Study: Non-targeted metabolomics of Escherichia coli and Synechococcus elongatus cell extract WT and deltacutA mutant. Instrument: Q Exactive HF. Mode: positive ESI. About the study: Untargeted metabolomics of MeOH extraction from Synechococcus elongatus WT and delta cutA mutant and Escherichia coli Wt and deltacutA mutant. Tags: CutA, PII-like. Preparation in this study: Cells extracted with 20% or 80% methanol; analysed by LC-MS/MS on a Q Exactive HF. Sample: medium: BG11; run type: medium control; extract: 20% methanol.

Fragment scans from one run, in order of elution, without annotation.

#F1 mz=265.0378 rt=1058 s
169.930(6)
224.196(7)
227.022(65)
229.001(100)
247.011(23)

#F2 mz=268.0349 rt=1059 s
73.047(100)
74.047(26)
91.058(85)
92.057(17)
229.002(19)
230.001(33)
252.005(14)
253.983(35)
266.020(32)
268.036(30)

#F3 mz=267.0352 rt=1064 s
73.047(100)
91.058(84)
114.074(6)
225.042(6)
227.022(11)
229.001(41)
251.005(10)
252.983(28)
265.019(24)
267.035(21)

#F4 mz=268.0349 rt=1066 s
73.047(100)
74.047(25)
91.058(85)
92.057(25)
229.002(13)
230.001(39)
252.005(12)
253.983(36)
266.020(31)
268.036(40)

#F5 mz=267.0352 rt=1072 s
73.047(100)
91.058(80)
211.027(5)
225.043(6)
227.022(12)
229.001(38)
251.005(8)
252.983(26)
265.020(24)
267.035(24)

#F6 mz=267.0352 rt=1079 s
73.047(100)
91.058(86)
225.042(6)
227.022(11)
229.001(39)
248.989(6)
251.004(9)
252.983(25)
265.020(24)
267.035(24)
